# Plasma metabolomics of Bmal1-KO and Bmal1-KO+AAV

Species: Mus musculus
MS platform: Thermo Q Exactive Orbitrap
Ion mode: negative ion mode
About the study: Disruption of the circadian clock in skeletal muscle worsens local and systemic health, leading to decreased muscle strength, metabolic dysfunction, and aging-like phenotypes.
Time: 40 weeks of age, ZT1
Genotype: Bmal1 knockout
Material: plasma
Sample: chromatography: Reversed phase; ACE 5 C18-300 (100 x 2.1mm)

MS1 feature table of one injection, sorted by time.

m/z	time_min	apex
186.934	0.09	1.5e5
173.926	0.09	1.2e5
101.024	0.11	3.1e5
207.051	0.13	4.6e5
113.024	0.13	1.1e5
99.008	0.13	1.1e5
96.960	0.23	1.1e5
198.936	0.35	1.5e5
102.956	0.38	2.2e5
160.842	0.38	1.8e5
248.960	0.38	1.6e5
162.839	0.38	1.6e5
235.926	0.38	1.2e5
110.970	0.42	9.3e4
200.965	0.44	1.6e5
157.012	0.45	2.3e5
75.008	0.51	1.5e5
87.008	0.53	2.6e5
96.969	0.53	1.4e5
103.040	0.53	1.1e5
160.842	0.60	1.8e5
162.839	0.60	1.7e5
170.871	0.60	1.6e5
126.881	0.60	1.3e5
172.868	0.60	1.1e5
166.924	0.61	1.2e5
150.947	0.62	1.9e5
172.940	0.62	1.2e5
203.004	0.62	1.0e5
132.981	0.63	3.6e5
388.937	0.63	3.9e5
156.963	0.63	3.1e5
306.926	0.63	1.7e5
516.896	0.63	3.6e5
262.929	0.63	3.5e5
164.927	0.63	3.4e5
200.952	0.63	1.8e5
218.945	0.63	1.0e5
178.949	0.64	4.1e5
434.871	0.64	4.1e5
322.941	0.64	2.6e5
70.998	0.64	1.3e5
308.906	0.64	1.3e5
86.993	0.64	1.3e5
386.939	0.65	8.5e5
244.963	0.65	7.6e5
148.949	0.65	4.5e5
532.874	0.65	4.5e5
548.851	0.65	2.7e5
278.907	0.65	2.4e5
292.928	0.65	2.1e5
264.927	0.65	2.0e5
518.895	0.65	1.8e5
406.910	0.65	1.4e5
276.952	0.65	1.4e5
218.982	0.65	1.3e5
280.904	0.65	1.1e5
102.988	0.65	1.0e5
286.920	0.65	9.8e4
486.881	0.65	5.6e5
502.859	0.65	1.9e5
600.861	0.65	1.4e5
616.839	0.65	1.3e5
426.933	0.65	9.9e4
340.946	0.65	7.7e5
470.904	0.65	6.8e5
372.901	0.65	6.3e5
178.977	0.65	5.1e5
554.868	0.65	3.5e5
206.972	0.65	1.7e5
570.845	0.65	1.3e5
668.848	0.65	1.2e5
312.951	0.65	1.0e5
440.888	0.66	6.6e5
538.891	0.66	3.6e5
622.855	0.66	2.5e5
216.937	0.66	1.2e5
638.833	0.66	1.0e5
560.885	0.66	7.0e5
628.873	0.66	5.3e5
476.921	0.66	5.1e5
508.875	0.66	4.1e5
576.862	0.66	4.0e5
544.908	0.66	3.8e5
612.895	0.66	3.2e5
644.850	0.66	2.7e5
157.011	0.66	1.6e5
352.912	0.66	1.1e5
696.860	0.66	3.0e5
764.847	0.66	2.3e5
712.838	0.66	1.8e5
680.882	0.66	1.7e5
832.833	0.66	1.6e5
780.824	0.66	1.5e5
900.822	0.66	1.1e5
748.870	0.66	1.1e5
848.813	0.66	1.0e5
718.854	0.67	6.9e5
702.877	0.67	5.8e5
110.970	0.67	3.5e5
906.841	0.67	1.6e5
312.943	0.67	1.6e5
530.866	0.67	1.5e5
812.846	0.67	9.4e4
786.842	0.67	5.7e5
156.975	0.67	4.9e5
770.865	0.67	3.5e5
854.828	0.67	3.2e5
838.853	0.67	2.7e5
922.816	0.67	2.5e5
598.854	0.67	1.8e5
394.891	0.67	1.3e5
990.802	0.67	1.2e5
974.828	0.67	1.1e5
778.853	0.67	1.1e5
462.879	0.67	1.0e5
820.834	0.67	1.0e5
880.834	0.67	9.9e4
846.842	0.67	9.5e4
789.850	0.67	2.6e5
857.838	0.67	2.3e5
891.831	0.67	2.0e5
755.855	0.67	1.9e5
721.863	0.67	1.8e5
666.842	0.67	1.6e5
687.870	0.67	1.2e5
883.842	0.67	1.2e5
823.844	0.68	2.8e5
831.830	0.68	1.8e5
797.837	0.68	1.8e5
815.855	0.68	1.6e5
734.827	0.68	1.6e5
865.823	0.68	1.6e5
849.850	0.68	1.5e5
967.803	0.68	1.0e5
861.850	0.68	2.5e5
925.826	0.68	1.7e5
959.819	0.68	1.7e5
781.861	0.68	1.4e5
802.814	0.68	1.0e5
790.350	0.68	9.4e4
996.821	0.68	2.6e5
899.818	0.68	1.3e5
747.867	0.68	1.2e5
917.835	0.68	1.1e5
868.834	0.69	5.1e5
774.841	0.69	2.4e5
733.360	0.69	1.2e5
758.867	0.69	7.3e5
826.855	0.69	6.3e5
246.945	0.69	4.4e5
894.843	0.69	4.3e5
690.879	0.69	4.1e5
793.361	0.69	2.0e5
725.375	0.69	1.9e5
801.348	0.69	1.8e5
903.328	0.69	1.6e5
763.843	0.69	1.6e5
861.347	0.69	1.6e5
767.355	0.69	1.5e5
691.380	0.69	1.3e5
971.314	0.69	1.2e5
380.903	0.69	1.1e5
706.851	0.69	1.1e5
929.334	0.69	1.1e5
809.334	0.69	1.0e5
824.344	0.69	9.4e4
695.857	0.69	9.3e4
876.821	0.69	8.8e5
800.846	0.69	7.0e5
766.852	0.69	6.7e5
834.840	0.69	6.5e5
944.807	0.69	5.7e5
314.932	0.69	4.8e5
902.827	0.69	4.7e5
688.832	0.69	3.7e5
936.822	0.69	3.4e5
910.813	0.69	3.2e5
698.864	0.69	3.2e5
756.818	0.69	3.1e5
970.814	0.69	3.0e5
196.947	0.69	2.7e5
962.829	0.69	2.7e5
824.803	0.69	2.6e5
759.368	0.69	2.2e5
827.355	0.69	2.1e5
835.340	0.69	2.1e5
978.799	0.69	1.9e5
382.919	0.69	1.8e5
450.905	0.69	1.5e5
960.783	0.69	1.4e5
416.882	0.69	1.4e5
664.872	0.69	1.3e5
963.327	0.69	1.2e5
586.879	0.69	1.2e5
933.809	0.69	1.1e5
937.321	0.69	1.1e5
843.826	0.69	9.2e4
128.959	0.70	7.0e5
254.916	0.70	5.4e5
